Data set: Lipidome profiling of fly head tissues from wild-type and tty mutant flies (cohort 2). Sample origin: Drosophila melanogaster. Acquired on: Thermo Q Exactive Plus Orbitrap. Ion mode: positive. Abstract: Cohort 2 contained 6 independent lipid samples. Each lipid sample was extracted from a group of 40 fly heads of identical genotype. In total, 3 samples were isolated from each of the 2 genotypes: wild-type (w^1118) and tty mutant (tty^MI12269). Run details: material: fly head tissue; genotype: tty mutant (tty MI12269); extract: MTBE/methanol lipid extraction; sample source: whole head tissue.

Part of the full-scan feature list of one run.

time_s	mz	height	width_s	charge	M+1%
394	449.348	2.7e6	16	-	-
396	463.363	6.6e7	17	1	29
396	477.379	6.1e7	17	1	30
396	398.240	1.7e7	15	1	23
396	768.537	1.0e7	10	1	49
396	773.492	6.5e6	10	1	50
396	421.316	2.4e6	13	-	-
396	751.510	2.3e6	10	1	41
396	393.285	1.4e8	13	1	23
396	376.259	3.2e7	13	1	21
401	465.370	2.8e6	17	-	-
440	337.104	3.2e6	57	1	19
451	590.207	1.5e6	22	-	-
478	313.321	4.2e6	13	1	20
485	452.870	2.1e6	23	1	10
487	595.287	2.5e6	16	-	-
487	577.276	2.5e6	15	-	-
489	430.258	5.2e6	18	1	28
489	444.274	1.8e6	18	1	30
489	332.331	1.4e6	12	-	-
490	365.135	1.1e7	19	1	22
490	343.154	6.7e6	19	1	23
491	360.180	4.0e6	19	1	23
491	520.267	1.8e7	17	1	27
491	542.248	3.1e6	17	1	27
491	372.310	2.7e6	12	1	23
491	571.287	1.8e6	16	1	27
491	553.277	1.7e6	16	-	-
495	496.266	2.9e6	17	-	-
500	422.326	1.7e6	12	-	-
503	533.206	3.3e6	12	1	30
503	511.224	2.6e6	12	-	-
503	576.410	1.8e6	11	1	31
503	313.234	1.4e6	16	1	18
505	337.273	1.5e6	19	1	22
506	398.326	9.0e6	13	1	26
506	597.303	8.7e6	16	-	-
506	579.292	7.4e6	17	-	-
506	399.250	3.4e6	14	1	21
507	580.295	2.3e6	15	-	-
508	361.221	6.1e7	16	1	20
508	378.248	3.7e7	15	1	20
508	743.418	1.2e7	13	1	40
508	399.177	3.6e6	16	1	21
508	532.384	1.5e6	12	-	-
509	383.203	5.9e7	16	1	21
509	449.330	5.6e6	16	1	15
509	619.284	3.5e6	15	-	-
509	598.306	2.8e6	17	-	-
509	463.345	2.4e6	15	-	-
509	465.206	2.1e6	16	-	-
509	614.329	1.6e6	16	-	-
511	522.282	3.4e7	16	1	28
511	448.326	2.4e7	16	-	-
511	462.342	9.0e6	15	-	-
511	544.264	5.3e6	16	1	28
511	301.140	3.2e6	19	1	18
511	406.279	2.8e6	16	1	23
511	434.311	1.7e6	16	-	-
515	468.308	2.0e7	12	1	25
515	509.287	2.0e6	15	1	28
516	490.290	7.4e6	15	1	24
517	730.530	1.4e6	14	1	40
520	426.261	1.5e7	12	1	22
520	686.504	2.2e6	13	-	-
522	518.323	2.0e7	12	1	29
522	555.292	2.5e6	15	1	29
522	573.303	2.4e6	13	-	-
522	448.243	1.6e6	11	-	-
523	540.305	9.4e6	15	1	29
523	313.177	2.1e6	10	-	-
525	498.281	2.6e6	15	-	-
526	424.341	2.2e7	13	1	27
527	498.258	1.1e7	11	1	25
527	494.323	1.2e8	13	1	26
527	476.277	9.2e7	11	1	26
527	642.478	2.4e6	13	1	42
529	496.329	4.9e6	13	-	-
530	532.279	3.5e6	14	-	-
530	518.312	2.7e6	13	1	10
531	598.451	2.7e6	12	1	36
532	516.305	6.3e7	13	1	27
532	599.318	4.0e6	15	1	33
532	581.308	3.8e6	14	1	29
532	435.250	1.7e6	27	-	-
534	452.277	1.3e8	13	1	24
534	927.546	1.8e6	8	1	47
534	399.271	1.4e6	11	-	-
534	474.259	1.5e7	13	1	23
535	903.546	2.7e6	8	1	43
537	403.232	5.6e6	11	1	23
537	524.297	2.1e7	17	1	27
537	425.214	3.6e6	11	1	20
537	554.425	2.2e6	13	1	31
539	355.245	1.5e6	11	-	-
539	490.337	1.5e6	11	-	-
540	482.323	7.0e6	12	1	28
541	400.342	2.4e7	11	1	26
541	504.305	4.2e6	10	1	25
541	546.279	2.7e6	18	-	-
542	323.219	8.2e6	12	1	20
544	337.273	2.1e6	17	1	29
544	510.400	1.9e6	13	1	32
544	929.561	1.7e6	8	-	-
545	440.277	2.3e6	11	-	-
545	305.251	2.2e6	13	-	-
547	309.203	6.7e6	14	-	-
547	301.237	5.4e6	13	1	18
547	504.323	1.9e6	23	-	-
547	520.339	2.3e8	12	1	29
547	542.321	1.0e8	16	1	30
547	304.248	1.1e7	14	-	-
547	558.295	6.0e6	17	1	29
547	1061.653	4.2e6	9	1	56
547	624.324	2.3e6	9	1	34
547	318.263	1.8e6	15	1	20
550	411.303	1.5e6	15	1	30
551	311.219	2.2e6	20	-	-
553	997.625	2.3e6	7	1	61
553	460.281	1.4e6	7	-	-
553	478.293	3.7e8	12	1	26
553	426.357	3.2e7	12	-	-
553	955.577	1.8e7	8	1	50
553	1019.606	5.7e6	9	1	58
553	508.339	3.6e6	12	1	29
553	977.559	3.0e6	9	1	50
553	466.373	1.9e6	11	-	-
553	502.280	1.6e6	12	-	-
554	500.274	3.9e7	12	-	-
554	522.256	2.2e6	17	1	31
554	516.248	1.7e6	11	1	28
556	501.277	9.9e6	12	-	-
556	427.361	9.1e6	12	-	-
556	312.362	1.6e6	11	1	19
557	530.321	1.8e6	13	1	31
560	466.293	4.2e6	12	1	24
563	995.606	1.8e6	8	1	58
564	1013.653	1.6e6	10	1	57
565	518.321	7.5e7	15	-	-
565	534.295	4.1e6	15	1	30
565	600.324	1.4e6	13	-	-
566	496.339	1.3e8	14	1	28
569	519.325	2.0e7	15	1	16
569	526.313	4.3e6	16	1	26
569	931.578	1.9e6	6	1	61
571	971.606	2.6e6	6	1	52
571	387.303	1.4e6	11	1	27
572	455.295	4.3e7	12	-	-
572	907.577	5.6e6	9	1	48
573	476.274	2.1e7	13	1	24
573	498.256	1.5e6	14	-	-
574	454.292	1.8e8	13	-	-
574	456.298	6.5e6	12	1	11
574	436.282	1.9e6	10	1	25
574	313.273	1.4e6	12	1	23
575	339.289	1.5e6	20	1	25
576	529.399	6.1e6	13	-	-
576	551.380	3.5e6	16	-	-
576	997.622	1.8e6	13	1	50
578	522.355	1.1e8	14	1	29
578	544.337	6.8e7	16	1	29
578	303.252	1.3e7	12	1	18
578	413.319	2.3e6	15	-	-
578	530.402	1.7e6	14	1	17
578	627.480	1.6e6	10	1	41
579	341.208	2.3e6	14	-	-
580	320.279	4.8e6	11	-	-
581	325.234	2.6e7	14	1	19
582	510.355	3.2e6	18	1	30
582	532.337	2.1e6	17	-	-
583	560.310	3.7e6	15	1	30
583	933.593	3.8e6	7	1	49
584	1023.637	3.1e6	8	1	51
584	370.295	2.2e6	11	-	-
584	483.316	1.4e6	12	1	11
586	503.293	7.6e6	13	-	-
586	981.590	1.8e6	10	1	47
586	480.308	2.6e8	13	1	26
586	959.608	8.8e6	8	1	53
588	375.250	5.0e6	13	1	23
588	502.290	3.0e7	14	-	-
588	315.174	1.7e6	13	-	-
589	524.272	2.1e6	19	-	-
592	428.373	3.9e6	10	-	-
593	351.250	4.4e7	12	1	21
593	367.224	4.2e6	12	1	24
594	329.268	1.3e7	12	1	22
594	346.295	1.0e7	12	-	-
594	311.258	4.1e6	12	-	-
596	393.333	8.7e6	10	1	26
596	353.341	2.4e6	12	1	24
596	347.298	2.3e6	12	-	-
596	371.352	2.1e6	11	-	-
598	440.313	7.1e6	12	1	23
598	468.308	3.1e6	20	1	23
605	339.250	2.0e6	17	-	-
609	659.287	3.8e6	11	1	36
609	637.305	2.6e6	11	-	-
610	724.410	2.1e6	12	1	40
611	654.331	3.9e6	12	1	36
613	355.284	4.9e6	11	-	-
613	372.311	1.1e7	11	-	-
614	377.266	2.6e7	13	1	24
614	393.240	2.8e6	13	1	23
615	373.314	2.6e6	11	-	-
620	524.371	2.0e7	14	1	29
620	425.302	2.4e6	30	-	-
623	503.457	3.3e6	13	1	35
625	546.353	1.3e7	8	1	29
625	482.324	8.3e7	12	1	26
625	504.306	1.2e7	13	1	26
630	563.348	2.0e6	12	-	-
630	526.288	1.8e6	15	1	24
630	405.198	1.5e6	15	1	23
631	301.213	1.5e7	14	1	19
632	323.195	1.5e7	15	1	20
632	601.420	3.5e6	8	1	36
633	348.311	4.5e6	12	1	21
633	369.240	1.4e6	12	1	22
633	317.187	3.0e6	13	-	-
634	313.273	3.0e6	12	-	-
634	331.284	7.8e6	12	1	22
635	353.266	2.5e7	12	1	22
643	381.198	1.8e6	9	1	19
646	374.326	1.2e7	11	1	23
646	357.299	9.3e6	11	1	23
646	339.289	3.1e6	11	-	-
646	456.404	1.9e6	15	-	-
646	407.349	1.5e6	12	1	24
647	379.281	3.6e7	12	1	24
649	470.350	7.4e6	13	-	-
650	490.326	3.3e7	15	-	-
650	395.255	2.4e6	13	1	23
651	935.681	3.4e6	10	-	-
651	510.391	2.0e6	13	-	-
651	468.345	1.7e8	13	1	26
651	532.373	1.9e6	10	1	29
652	957.663	1.5e6	9	-	-
652	491.329	8.1e6	15	-	-
652	936.684	1.9e6	9	-	-
652	506.300	1.7e6	9	-	-
653	539.348	2.5e6	9	1	30
658	358.274	1.8e6	13	1	29
659	512.308	3.4e6	18	1	26
662	565.364	3.0e6	11	1	32
662	303.229	8.2e6	16	1	20
662	319.203	1.6e6	19	-	-
664	325.211	2.8e7	13	1	20
664	605.451	7.2e6	12	1	38
664	627.433	2.9e6	12	1	38
664	341.185	1.5e6	12	1	19
665	407.214	2.3e6	16	1	24
666	531.488	2.1e6	13	1	37
670	519.488	1.7e6	11	1	39
677	972.472	5.0e6	9	1	65
677	986.487	2.3e6	9	1	66
678	923.322	2.5e6	13	1	59
679	930.425	1.8e6	10	1	57
680	908.352	1.1e7	13	1	30
680	902.394	1.0e7	12	1	60
680	389.318	3.0e6	12	1	26
680	887.374	1.6e6	12	-	-
680	406.344	3.1e6	11	1	25
680	907.850	2.5e6	9	-	-
680	904.872	2.1e6	7	2	119
682	905.875	1.5e6	8	1	14
683	907.349	1.7e7	13	-	-
683	885.367	8.6e6	13	1	58
683	411.300	6.8e6	13	1	26
685	301.211	5.9e6	10	1	17
685	383.213	1.7e6	11	1	21
687	381.297	3.8e6	13	1	23
689	432.332	1.6e6	13	-	-
695	609.482	1.5e6	11	1	41
696	327.227	2.2e7	12	1	19
696	484.436	3.4e6	12	1	31
696	409.230	3.0e6	13	1	22
698	310.274	1.4e7	10	1	21
698	358.308	1.7e6	11	-	-
700	315.229	1.2e7	10	1	21
700	496.376	1.1e7	12	1	27
700	780.480	5.4e6	16	1	46
700	518.358	3.8e6	12	1	30
700	802.462	2.0e6	15	1	47
703	391.284	6.2e6	11	1	26
704	413.266	4.2e6	10	1	28
707	478.389	3.6e6	12	1	32
707	492.404	1.5e6	12	-	-
708	393.297	5.2e6	12	1	24
710	371.315	6.5e6	12	1	24
710	458.420	3.6e6	13	1	29
710	388.342	1.6e6	13	1	25
720	367.318	1.9e7	11	1	24
720	782.496	1.4e7	16	1	46
720	804.478	5.1e6	16	1	47
720	826.460	1.6e6	15	1	47
720	345.336	3.7e6	11	1	22
720	362.362	2.9e6	11	1	24
727	393.333	1.9e6	12	-	-
727	376.297	2.7e6	12	1	25
728	425.446	1.6e6	7	1	29
729	383.399	3.9e6	12	1	28
729	758.496	2.0e6	16	1	48
730	338.341	7.6e7	11	1	24
730	312.289	1.5e7	10	1	21
730	317.245	1.4e7	10	1	20
731	360.323	6.6e7	12	1	24
731	876.558	4.3e6	13	1	47
731	697.657	3.9e6	9	1	43
731	881.514	2.7e6	12	1	54
731	675.675	2.1e6	9	1	53
731	340.348	2.0e6	11	-	-
733	599.503	1.9e6	13	-	-
733	585.240	1.7e6	9	-	-
733	859.532	1.4e6	12	1	50
733	329.242	4.4e6	10	1	20
734	460.363	1.6e6	11	-	-
736	828.475	1.4e6	15	-	-
738	784.511	1.5e7	16	1	46
738	806.493	5.2e6	16	1	49
738	421.328	2.5e6	13	1	27
738	477.355	1.7e6	11	1	30
740	399.346	2.4e6	14	-	-
740	512.467	1.8e6	14	1	34
742	852.559	2.6e6	12	1	48
743	857.514	2.0e6	12	1	48
744	441.297	3.0e6	21	-	-
745	631.480	3.4e6	13	1	36
747	419.315	4.4e6	25	-	-
747	760.512	3.8e6	16	1	45
747	883.530	3.0e6	14	1	54
747	506.420	2.8e6	18	-	-
747	601.518	2.2e6	16	1	43
747	575.503	1.9e6	15	1	40
747	861.548	1.6e6	14	1	51
748	878.574	4.6e6	15	1	50
749	764.543	1.5e6	13	-	-
751	710.517	3.2e6	10	1	41
752	448.326	2.4e6	87	-	-
752	688.535	1.9e6	12	1	43
755	522.597	5.5e6	11	1	40
757	633.496	1.3e7	12	1	39
757	655.478	3.9e6	13	-	-
757	728.522	1.8e6	12	1	44
758	809.512	2.3e6	18	1	26
759	479.370	2.7e7	11	1	31
759	474.415	1.6e7	11	1	29
759	786.527	1.4e7	18	1	47
759	439.378	9.5e6	11	1	32
759	808.509	4.9e6	18	-	-
759	495.344	2.7e6	11	1	30
759	935.751	2.2e6	8	1	54
759	656.481	1.5e6	13	-	-
760	457.388	1.4e6	11	-	-
762	395.349	9.4e6	10	-	-
762	736.490	4.0e6	12	1	45
762	686.475	1.6e6	10	1	46
764	396.352	2.3e6	10	-	-
766	390.394	3.1e6	11	-	-
766	340.357	1.7e6	11	-	-
766	373.367	2.9e6	12	-	-
766	340.321	2.1e6	9	1	22
766	345.276	2.0e6	8	1	25
766	323.294	1.4e6	10	-	-
767	704.521	1.1e7	14	1	43
767	754.537	3.6e6	12	1	53
768	613.271	4.8e6	11	1	24
768	379.354	2.9e6	10	1	26
768	618.226	2.8e6	10	1	25
768	726.504	3.1e6	14	1	41
768	762.527	2.3e6	15	1	42
770	635.512	1.5e6	12	1	38
771	662.475	1.1e7	11	1	39
771	712.490	4.8e6	11	1	45
771	429.372	2.8e6	12	1	30
771	684.456	2.7e6	10	1	42
771	469.365	1.6e6	11	-	-
772	521.360	2.4e6	11	1	31
772	507.392	1.5e6	12	-	-
773	505.386	2.9e7	12	1	31
773	500.430	2.3e7	12	1	33
773	810.524	4.4e6	15	-	-
773	987.782	2.5e6	9	1	61
775	730.537	5.3e7	14	1	46
775	752.519	1.8e7	13	1	44
775	780.553	1.2e7	11	-	-
775	465.393	6.6e6	11	1	33
775	528.462	2.2e6	11	-	-
775	488.430	2.0e6	12	-	-
775	788.542	1.3e7	16	1	49
775	802.534	4.2e6	12	1	46
775	493.386	2.6e6	9	1	33
775	531.408	2.1e6	6	1	28
775	811.528	2.0e6	15	-	-
776	781.556	5.5e6	13	1	27
777	677.522	5.8e6	12	1	37
777	553.389	3.1e6	10	1	31
779	710.472	6.0e6	12	-	-
780	688.490	2.8e7	13	1	41
780	659.511	1.8e7	12	1	40
